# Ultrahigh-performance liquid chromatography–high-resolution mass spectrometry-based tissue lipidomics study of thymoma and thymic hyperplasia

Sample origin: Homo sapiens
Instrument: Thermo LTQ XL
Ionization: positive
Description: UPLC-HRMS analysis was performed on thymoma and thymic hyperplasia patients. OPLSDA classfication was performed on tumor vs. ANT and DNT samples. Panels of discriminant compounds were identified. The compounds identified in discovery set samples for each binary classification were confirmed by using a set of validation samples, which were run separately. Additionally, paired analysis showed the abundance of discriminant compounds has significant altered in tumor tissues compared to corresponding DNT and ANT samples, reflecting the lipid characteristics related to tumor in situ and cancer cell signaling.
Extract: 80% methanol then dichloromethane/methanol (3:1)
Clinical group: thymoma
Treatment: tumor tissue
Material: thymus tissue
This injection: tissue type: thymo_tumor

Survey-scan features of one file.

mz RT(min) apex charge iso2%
819.591 13.33 2.1e4 - -
831.693 13.35 8.5e4 1 -
503.499 13.36 1.3e4 - -
775.656 13.36 1.2e4 1 -
772.618 13.36 1.1e4 1 -
818.588 13.38 4.5e4 - -
776.614 13.38 1.8e4 - -
141.138 13.40 1.7e4 - -
114.091 13.42 1.4e4 - -
117.138 13.44 2.2e4 - -
786.250 13.45 1.4e4 - -
145.169 13.51 6.1e4 - -
274.274 13.51 3.2e4 - -
185.164 13.51 1.1e4 - -
874.664 13.51 1.0e4 1 -
250.956 13.53 3.8e4 - -
528.512 13.53 1.5e4 - -
157.133 13.53 1.2e4 - -
802.630 13.56 4.3e4 1 13
633.627 13.58 2.3e4 - -
139.122 13.60 3.4e4 - -
866.661 13.62 7.4e4 1 -
116.106 13.62 1.9e4 - -
100.111 13.62 1.8e4 - -
324.216 13.66 2.1e4 - -
825.680 13.69 1.6e4 - -
750.626 13.75 7.3e4 - -
614.570 13.75 5.2e4 1 5
829.675 13.76 1.2e4 1 -
116.143 13.80 3.5e4 - -
530.345 13.80 1.7e4 - -
792.668 13.80 1.5e4 - -
302.305 13.82 1.1e4 1 -
586.539 13.83 2.5e4 1 -
716.616 13.85 1.7e4 1 -
826.655 13.87 1.7e4 1 -
688.585 13.88 2.8e4 1 18
667.525 13.92 1.7e4 - -
801.655 13.94 5.2e4 1 10
762.598 13.94 2.6e4 1 11
617.509 13.94 1.5e4 1 -
330.336 13.95 2.6e4 - -
812.613 13.95 1.2e4 - -
922.767 13.97 1.0e4 - -
902.696 13.99 1.9e4 1 14
764.637 13.99 1.5e4 1 -
806.604 14.00 4.9e4 1 10
384.346 14.00 4.5e4 1 -
818.683 14.00 2.3e4 1 13
790.652 14.00 1.6e4 1 -
892.674 14.00 1.1e4 - -
429.404 14.02 1.1e5 1 -
775.762 14.02 1.2e4 - -
643.525 14.04 1.8e4 1 -
358.367 14.05 2.7e4 - -
1134.783 14.07 3.6e4 1 24
552.569 14.07 1.4e4 1 -
1151.811 14.07 1.3e4 1 22
757.591 14.07 1.1e4 - -
786.599 14.07 1.0e4 - -
948.783 14.09 2.8e4 1 -
976.814 14.11 2.6e4 1 18
516.424 14.11 1.6e4 1 -
798.598 14.12 3.0e4 1 11
640.575 14.12 2.1e4 - -
974.797 14.12 1.4e4 1 -
628.549 14.12 1.0e4 1 -
623.644 14.14 1.1e5 1 7
436.341 14.14 9.1e4 1 -
832.618 14.14 3.2e4 1 12
824.614 14.14 3.1e4 1 12
708.509 14.14 3.0e4 1 10
760.583 14.14 2.5e4 1 -
656.580 14.14 2.2e4 1 -
596.595 14.14 1.0e4 1 -
664.586 14.16 9.8e4 1 -
692.617 14.16 6.4e4 1 8
682.596 14.16 2.8e4 1 11
544.455 14.16 1.4e4 1 -
956.787 14.16 1.0e4 1 -
946.766 14.16 9.8e3 1 -
756.588 14.17 2.3e4 - -
654.564 14.17 1.5e4 - -
595.612 14.19 2.0e4 1 -
716.637 14.19 1.1e4 1 -
630.616 14.21 1.9e4 1 -
813.614 14.24 5.8e4 1 17
813.296 14.24 1.1e4 - -
813.744 14.26 6.9e4 1 16
813.592 14.26 4.1e4 1 -
813.559 14.26 3.7e4 1 -
813.821 14.26 2.6e4 1 34
813.464 14.26 2.0e4 3 -
814.798 14.26 1.7e4 1 -
813.454 14.26 1.7e4 3 -
814.821 14.26 1.7e4 - -
851.635 14.26 1.6e4 - -
814.555 14.26 1.6e4 - -
814.020 14.26 1.6e4 2 -
814.587 14.26 1.4e4 - -
813.352 14.26 1.4e4 2 -
812.690 14.26 1.2e4 - -
814.905 14.26 1.1e4 1 -
814.861 14.26 1.1e4 2 -
814.878 14.26 9.8e3 - -
825.658 14.27 3.9e4 2 -
203.549 14.27 2.2e4 - -
813.427 14.27 2.0e4 2 -
813.953 14.27 1.9e4 1 35
817.707 14.27 1.8e4 - -
283.741 14.27 1.7e4 - -
814.842 14.27 1.2e4 - -
813.267 14.27 1.1e4 1 -
816.387 14.27 1.0e4 1 -
813.380 14.27 1.0e4 - -
826.178 14.27 9.8e3 - -
835.662 14.29 7.9e4 1 -
883.644 14.29 6.7e4 1 24
203.424 14.29 3.1e4 2 -
196.860 14.29 1.9e4 - -
813.418 14.29 1.8e4 2 -
813.963 14.29 1.4e4 2 -
203.674 14.29 1.3e4 - -
813.372 14.29 1.3e4 2 -
814.867 14.29 1.1e4 2 -
813.943 14.29 1.1e4 2 -
814.809 14.30 1.8e4 1 -
813.313 14.30 1.4e4 - -
813.363 14.30 1.4e4 2 -
198.736 14.30 1.1e4 - -
813.390 14.30 1.0e4 2 -
813.731 14.32 9.3e4 1 13
892.675 14.32 8.9e4 1 15
813.627 14.32 4.8e4 1 -
813.779 14.32 3.5e4 1 -
732.588 14.32 2.5e4 1 -
813.497 14.32 2.3e4 3 -
813.399 14.32 1.6e4 1 -
813.979 14.32 1.4e4 1 -
814.886 14.32 1.1e4 - -
817.690 14.33 3.4e4 - -
813.583 14.33 3.3e4 - -
813.532 14.33 2.4e4 1 -
813.848 14.33 2.1e4 - -
813.481 14.33 1.5e4 2 -
549.569 14.33 1.1e4 1 -
196.861 14.35 1.9e4 - -
787.615 14.35 1.8e4 - -
594.580 14.36 2.5e4 1 -
866.660 14.38 5.4e4 1 -
478.497 14.38 4.7e4 1 -
813.741 14.38 3.1e4 - -
814.757 14.38 1.7e4 - -
788.624 14.38 1.7e4 1 -
812.656 14.38 1.3e4 2 -
196.920 14.38 1.3e4 - -
273.493 14.38 1.2e4 - -
809.648 14.40 1.6e4 1 -
198.737 14.40 1.1e4 - -
830.658 14.40 1.1e4 1 -
857.628 14.41 2.4e4 - -
918.690 14.43 1.7e4 1 -
628.600 14.43 1.6e4 - -
666.657 14.44 2.4e4 - -
771.636 14.44 1.6e4 1 -
868.676 14.46 7.7e4 1 14
692.617 14.46 4.9e4 1 -
724.621 14.46 2.4e4 1 -
1008.017 14.46 2.3e4 1 36
595.611 14.46 2.1e4 1 -
1034.031 14.49 1.6e4 1 42
547.554 14.51 6.9e4 1 -
516.424 14.51 1.1e4 - -
698.252 14.52 2.5e4 1 36
550.565 14.52 1.4e4 - -
751.762 14.52 1.3e4 1 -
780.669 14.52 1.2e4 1 -
902.697 14.54 3.3e4 1 -
929.760 14.54 2.0e4 - -
504.486 14.54 1.2e4 1 -
972.782 14.54 1.1e4 - -
708.612 14.56 6.4e4 1 10
680.580 14.56 3.0e4 1 -
855.736 14.56 2.8e4 1 -
954.772 14.56 2.4e4 1 -
957.791 14.56 2.4e4 - -
850.628 14.56 2.4e4 - -
544.455 14.56 1.7e4 - -
726.638 14.57 7.5e4 1 8
806.684 14.57 1.6e4 - -
251.143 14.57 1.3e4 - -
698.606 14.57 1.3e4 1 -
824.614 14.59 6.7e4 1 -
691.680 14.59 5.5e4 1 -
661.658 14.59 2.9e4 - -
734.627 14.59 2.5e4 1 -
952.814 14.59 2.3e4 1 24
803.795 14.60 6.0e4 1 13
646.622 14.60 3.4e4 1 -
556.543 14.60 2.7e4 1 -
583.611 14.60 1.4e4 - -
926.740 14.60 1.3e4 1 -
551.549 14.60 1.2e4 - -
925.786 14.60 1.1e4 1 -
784.665 14.62 9.0e4 1 8
660.638 14.62 2.1e4 - -
706.596 14.62 1.2e4 1 -
908.768 14.64 5.1e4 1 18
876.681 14.64 4.1e4 1 -
826.629 14.64 2.1e4 1 -
894.691 14.64 1.8e4 1 -
845.698 14.64 1.4e4 1 -
662.662 14.64 1.3e4 - -
196.859 14.64 1.2e4 - -
572.486 14.64 1.2e4 1 -
880.735 14.64 1.0e4 1 -
718.633 14.65 7.8e4 1 7
950.799 14.65 2.9e4 - -
522.595 14.65 2.0e4 1 -
924.783 14.65 1.6e4 - -
672.638 14.65 1.2e4 1 -
946.767 14.65 1.0e4 - -
794.685 14.67 7.5e4 1 11
549.570 14.67 4.2e4 1 -
872.634 14.67 4.2e4 1 11
766.654 14.67 3.4e4 1 25
117.138 14.67 1.2e4 - -
268.300 14.69 1.0e5 1 -
820.700 14.69 7.4e4 1 12
789.684 14.69 6.5e4 1 9
717.696 14.69 1.8e4 1 -
558.559 14.69 1.7e4 1 -
860.268 14.69 1.1e4 1 -
792.669 14.70 3.2e4 1 -
808.619 14.70 1.6e4 1 -
978.830 14.72 2.4e4 1 21
951.802 14.72 1.9e4 - -
976.815 14.74 1.4e4 1 -
948.783 14.77 1.9e4 1 -
871.644 14.77 1.5e4 - -
823.663 14.77 1.2e4 1 -
196.856 14.79 1.1e4 - -
608.596 14.79 1.0e4 1 -
776.651 14.80 8.0e4 1 -
804.673 14.80 1.8e4 - -
904.713 14.82 1.1e5 1 12
679.669 14.82 4.4e4 1 -
598.575 14.82 2.3e4 1 -
974.798 14.82 1.4e4 1 -
619.525 14.82 1.1e4 1 -
718.595 14.82 9.8e3 1 -
518.528 14.84 4.4e4 1 -
550.626 14.84 1.2e4 1 -
834.635 14.85 7.6e4 1 12
111.091 14.85 4.2e4 - -
680.478 14.85 2.7e4 1 -
623.643 14.85 2.3e4 - -
709.512 14.85 2.3e4 - -
667.506 14.85 1.2e4 1 -
666.602 14.87 5.9e4 1 -
694.632 14.87 2.9e4 1 -
826.629 14.87 1.8e4 1 -
758.604 14.89 2.7e4 1 -
808.618 14.89 2.5e4 1 -
684.612 14.90 3.0e4 - -
708.510 14.92 7.0e4 - -
905.760 14.92 2.6e4 - -
784.618 14.92 1.3e4 1 -
115.122 14.94 4.1e4 - -
798.679 14.95 2.4e4 1 -
904.757 14.97 4.8e4 - -
902.742 14.97 3.2e4 1 -
656.580 14.97 2.3e4 - -
992.844 14.97 2.0e4 1 -
810.635 14.97 1.7e4 1 -
990.830 14.97 1.5e4 1 -
685.615 14.97 1.1e4 - -
929.761 14.99 2.4e4 - -
1018.861 14.99 2.0e4 1 26
744.668 14.99 1.1e4 1 -
238.094 14.99 1.0e4 - -
870.692 15.00 8.6e4 1 11
920.707 15.00 2.7e4 1 17
760.619 15.00 1.1e4 1 -
772.272 15.02 6.9e4 1 38
818.660 15.02 2.5e4 1 13
881.715 15.02 2.2e4 1 -
649.652 15.02 1.2e4 - -
894.692 15.04 8.7e4 1 19
630.616 15.04 5.1e4 1 10
928.757 15.04 4.6e4 - -
941.797 15.04 4.3e4 - -
560.575 15.04 2.3e4 1 -
724.621 15.04 1.5e4 1 -
816.679 15.05 2.8e4 - -
670.609 15.05 2.1e4 1 -
617.596 15.05 1.8e4 1 -
974.746 15.05 1.6e4 1 -
837.678 15.07 3.7e4 1 15
816.664 15.07 2.5e4 1 -
674.642 15.07 1.5e4 1 -
203.927 15.07 1.1e4 - -
591.581 15.08 6.4e4 1 -
885.661 15.08 5.2e4 1 11
196.858 15.08 1.3e4 - -
815.672 15.10 3.6e4 1 17
667.669 15.10 2.5e4 1 -
942.799 15.10 1.2e4 - -
523.554 15.10 1.2e4 1 -
506.528 15.12 1.1e5 1 -
565.565 15.12 7.6e4 1 -
240.268 15.12 6.5e4 1 -
710.627 15.12 4.0e4 1 11
611.643 15.12 3.0e4 1 -
736.643 15.12 2.7e4 1 13
708.611 15.12 1.7e4 1 -
866.695 15.12 1.0e4 1 -
266.284 15.13 2.7e4 - -
682.596 15.13 2.6e4 1 -
482.952 15.13 1.8e4 2 -
575.585 15.13 1.3e4 1 -
196.859 15.13 1.0e4 - -
831.823 15.13 1.0e4 1 -
558.559 15.15 6.9e4 1 -
788.674 15.15 4.1e4 1 -
828.644 15.15 3.5e4 1 12
760.642 15.15 2.4e4 1 -
906.729 15.17 4.2e4 1 20
1064.078 15.17 2.0e4 1 43
663.674 15.18 4.2e4 1 -
852.644 15.18 2.9e4 1 -
910.746 15.18 1.9e4 1 -
906.256 15.20 3.4e4 1 50
719.711 15.20 1.4e4 1 -
584.574 15.20 1.2e4 1 -
938.778 15.21 4.5e4 1 -
693.697 15.21 3.2e4 1 19
662.642 15.21 1.7e4 1 -
674.653 15.21 1.2e4 1 -
823.718 15.21 1.1e4 - -
812.696 15.23 9.2e4 - -
559.554 15.23 2.9e4 1 -
794.684 15.23 1.2e4 1 -
620.632 15.25 8.4e4 1 6
665.690 15.25 3.6e4 1 -
830.716 15.25 3.5e4 1 -
650.643 15.25 2.1e4 1 -
534.541 15.25 1.6e4 - -
734.641 15.25 1.3e4 1 -
578.596 15.25 1.1e4 - -
710.642 15.26 4.9e4 1 -
822.714 15.26 1.5e4 - -
689.689 15.26 1.1e4 - -
560.575 15.28 5.2e4 1 6
596.595 15.28 2.8e4 1 -
586.590 15.28 1.2e4 1 -
964.793 15.28 1.1e4 1 -
311.013 15.30 7.8e4 - -
663.569 15.30 2.2e4 1 -
994.860 15.30 1.5e4 - -
708.627 15.31 5.2e4 1 -
874.651 15.31 4.3e4 1 13
104.070 15.31 1.5e4 - -
829.714 15.33 1.1e5 - -
992.845 15.33 1.4e4 1 -
930.774 15.35 8.7e4 1 -
904.758 15.35 5.6e4 1 -
906.773 15.35 5.5e4 1 23
886.727 15.35 1.7e4 - -
1020.876 15.35 1.6e4 1 -
591.580 15.35 1.1e4 1 -
103.645 15.35 1.1e4 - -
636.627 15.37 3.7e4 1 -
804.682 15.37 3.5e4 1 14
957.792 15.37 2.7e4 - -
928.756 15.37 2.5e4 1 -
724.525 15.37 1.2e4 1 -
984.819 15.37 1.1e4 1 -
995.864 15.37 1.1e4 - -
888.764 15.40 1.1e5 1 -
565.564 15.40 1.1e4 1 -
101.868 15.40 1.1e4 - -
670.633 15.42 7.1e4 1 6
104.758 15.42 1.6e4 - -
101.644 15.43 1.5e4 - -
862.747 15.43 1.3e4 - -
668.616 15.43 1.0e4 1 -
913.766 15.45 3.7e4 - -
887.750 15.47 2.5e4 - -
437.344 15.47 1.5e4 - -
713.646 15.47 1.3e4 1 -
608.632 15.48 1.5e4 1 -
684.611 15.50 2.9e4 1 -
874.321 15.50 2.2e4 1 42
912.763 15.52 6.5e4 - -
886.747 15.52 4.5e4 - -
738.658 15.52 3.2e4 1 9
846.691 15.52 1.9e4 1 -
872.708 15.54 6.1e4 1 13
736.643 15.54 3.8e4 1 -
